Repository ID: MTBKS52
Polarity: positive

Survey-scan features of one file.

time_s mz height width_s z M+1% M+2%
1031 577.556 1.0e2 3 - - -
1031 691.681 9.4e1 5 - - -
1031 643.589 9.2e1 19 - - -
1031 759.748 3.2e1 5 - - -
1031 777.545 5.5e1 5 - - -
1031 1229.297 3.2e1 4 - - -
1031 102.091 2.5e1 6 - - -
1032 637.642 1.1e2 9 - - -
1032 675.651 1.0e2 11 - - -
1032 651.645 1.0e2 3 - - -
1032 601.544 9.0e1 4 - - -
1032 561.524 6.9e1 10 - - -
1032 186.154 3.1e1 5 - - -
1032 751.759 2.8e1 4 - - -
1033 690.676 1.0e2 5 - - -
1033 551.528 9.2e1 10 - - -
1033 716.695 8.6e1 6 - - -
1033 563.534 9.5e1 7 - - -
1033 566.895 7.9e1 5 - - -
1034 487.366 9.3e1 8 - - -
1034 572.528 7.5e1 9 - - -
1034 569.581 6.9e1 10 - - -
1034 713.659 6.0e1 9 - - -
1034 725.671 4.4e1 20 - - -
1034 537.929 3.9e1 5 - - -
1034 579.566 1.2e2 20 - - -
1034 577.547 1.0e2 3 - - -
1034 549.527 9.1e1 6 - - -
1034 546.506 9.1e1 15 - - -
1034 496.486 9.1e1 11 - - -
1034 537.517 7.9e1 6 - - -
1034 694.745 6.7e1 4 - - -
1034 723.640 3.9e1 6 - - -
1035 702.692 1.0e2 6 - - -
1035 615.560 1.0e2 7 - - -
1035 701.654 6.0e1 4 - - -
1035 511.500 4.7e1 4 - - -
1035 782.721 3.4e1 7 - - -
1035 665.662 1.2e2 15 - - -
1035 686.657 1.1e2 9 - - -
1035 670.633 1.0e2 13 - - -
1035 547.507 7.0e1 7 - - -
1035 519.458 4.4e1 11 - - -
1035 129.991 4.4e1 4 - - -
1035 488.394 4.3e1 3 - - -
1036 614.549 1.1e2 4 - - -
1036 565.546 1.1e2 4 - - -
1036 512.514 8.7e1 9 - - -
1036 754.711 4.7e1 4 - - -
1036 450.407 3.4e1 7 - - -
1036 628.586 1.1e2 4 - - -
1036 698.652 8.7e1 4 - - -
1036 498.911 8.5e1 11 - - -
1036 749.723 4.2e1 5 - - -
1036 545.490 4.1e1 4 - - -
1036 747.742 3.5e1 4 - - -
1037 614.568 1.2e2 10 - - -
1037 714.693 9.0e1 5 - - -
1037 673.638 8.8e1 7 - - -
1037 400.313 2.4e1 3 - - -
1037 399.329 1.1e2 8 - - -
1037 567.561 1.0e2 10 - - -
1037 561.517 8.0e1 2 - - -
1037 877.819 3.6e1 3 - - -
1037 462.399 1.8e1 4 - - -
1038 603.566 1.1e2 12 - - -
1038 551.532 9.0e1 8 - - -
1038 570.599 8.5e1 5 - - -
1038 525.526 6.4e1 7 - - -
1038 521.473 5.9e1 4 - - -
1038 745.747 3.4e1 4 - - -
1038 684.647 7.7e1 5 - - -
1038 506.480 6.9e1 10 - - -
1039 526.531 1.1e2 12 - - -
1039 642.605 1.1e2 8 - - -
1039 684.636 7.9e1 6 - - -
1039 555.556 6.7e1 5 - - -
1039 743.704 4.3e1 5 - - -
1039 1225.318 3.3e1 3 - - -
1039 687.425 2.4e1 4 - - -
1039 443.341 1.0e2 16 - - -
1039 508.486 8.4e1 10 - - -
1039 744.741 5.9e1 6 - - -
1039 906.834 5.0e1 7 - - -
1039 136.024 2.1e1 3 - - -
1039 102.093 1.8e1 4 - - -
1040 629.580 8.9e1 3 - - -
1040 399.324 8.4e1 8 - - -
1040 170.104 2.5e1 6 - - -
1040 565.552 9.9e1 8 - - -
1040 586.534 8.4e1 8 - - -
1040 730.720 8.0e1 9 - - -
1040 748.716 4.4e1 4 - - -
1041 600.557 9.3e1 5 - - -
1041 687.661 8.4e1 7 - - -
1041 583.611 6.7e1 6 - - -
1041 756.726 5.4e1 4 - - -
1041 401.952 3.8e1 3 - - -
1041 149.937 2.7e1 5 - - -
1041 574.539 1.1e2 3 - - -
1041 525.515 7.6e1 5 - - -
1041 443.334 6.8e1 5 1 44 -
1042 677.674 1.0e2 5 - - -
1042 685.428 9.4e1 4 - - -
1042 707.670 5.6e1 3 - - -
1042 469.928 4.5e1 6 - - -
1042 566.891 9.4e1 5 - - -
1042 627.561 7.8e1 8 - - -
1042 699.646 6.7e1 8 - - -
1042 413.272 6.6e1 5 - - -
1042 663.459 6.4e1 5 - - -
1042 537.921 3.7e1 5 - - -
1042 778.739 3.0e1 4 - - -
1042 784.755 3.0e1 5 - - -
1042 516.471 2.7e1 6 - - -
1043 520.494 8.7e1 7 - - -
1043 573.516 6.8e1 8 - - -
1043 679.654 9.3e1 4 - - -
1043 657.614 8.7e1 5 - - -
1043 570.599 7.6e1 6 - - -
1043 357.267 2.2e1 4 - - -
1044 519.465 5.3e1 8 - - -
1044 758.741 5.1e1 6 - - -
1044 146.988 3.5e1 4 - - -
1044 510.505 9.9e1 21 - - -
1044 634.884 8.7e1 6 - - -
1045 645.606 1.1e2 6 - - -
1045 569.578 7.7e1 4 - - -
1045 655.602 7.1e1 3 - - -
1045 764.533 4.1e1 4 - - -
1045 147.942 3.4e1 7 - - -
1045 1074.740 2.1e1 7 - - -
1045 694.702 8.0e1 7 - - -
1045 702.671 7.9e1 20 - - -
1045 508.495 7.8e1 5 - - -
1045 712.670 7.1e1 6 - - -
1045 544.488 4.9e1 4 - - -
1045 504.468 3.9e1 4 - - -
1045 186.155 2.1e1 5 - - -
1046 614.555 9.1e1 7 - - -
1046 629.572 8.9e1 5 - - -
1046 549.515 8.8e1 8 - - -
1046 338.344 8.4e1 6 - - -
1046 561.503 7.6e1 5 - - -
1046 521.493 6.6e1 3 - - -
1046 728.701 6.4e1 5 - - -
1046 773.794 3.9e1 6 - - -
1046 589.545 1.1e2 5 - - -
1046 628.582 1.0e2 14 - - -
1046 687.632 8.5e1 5 - - -
1046 723.710 6.3e1 5 - - -
1047 115.088 9.3e1 21 - - -
1047 532.480 7.3e1 3 - - -
1047 682.629 7.3e1 3 - - -
1047 537.900 3.9e1 6 - - -
1047 1226.288 2.3e1 3 - - -
1047 454.450 2.0e1 4 - - -
1047 669.597 7.1e1 5 - - -
1047 507.473 5.7e1 7 - - -
1048 600.561 9.3e1 7 - - -
1048 706.706 8.3e1 3 - - -
1048 639.659 6.9e1 8 - - -
1048 595.588 1.2e2 2 - - -
1048 673.636 1.1e2 4 - - -
1048 631.587 1.0e2 5 - - -
1048 680.696 1.0e2 4 - - -
1048 694.684 8.1e1 5 - - -
1048 685.625 7.4e1 5 - - -
1048 819.753 2.0e1 6 - - -
1049 637.640 1.2e2 5 - - -
1049 838.853 7.2e1 18 - - -
1049 796.752 2.6e1 5 - - -
1049 479.433 2.4e1 4 - - -
1049 661.644 1.2e2 3 - - -
1049 601.545 9.8e1 8 - - -
1050 659.623 9.9e1 4 - - -
1050 597.586 9.5e1 5 - - -
1050 698.654 8.7e1 3 - - -
1050 537.519 8.3e1 13 - - -
1050 720.724 7.9e1 4 - - -
1050 421.333 7.5e1 5 - - -
1050 472.480 2.4e1 3 - - -
1050 657.614 1.0e2 5 - - -
1050 626.641 7.6e1 4 - - -
1050 790.777 3.1e1 3 - - -
1050 489.415 3.0e1 6 - - -
1051 526.543 1.1e2 8 1 39 51
1051 508.481 1.0e2 5 1 43 -
1051 549.523 8.9e1 7 - - -
1051 575.527 7.8e1 8 - - -
1051 711.649 5.6e1 4 - - -
1051 338.347 5.3e1 5 - - -
1051 545.477 5.1e1 5 - - -
1051 522.504 1.1e2 12 - - -
1051 560.517 1.1e2 9 - - -
1051 553.554 9.0e1 6 - - -
1051 533.475 5.5e1 7 - - -
1051 1042.799 3.3e1 6 - - -
1052 534.508 1.0e2 18 - - -
1052 362.934 1.0e2 24 - - -
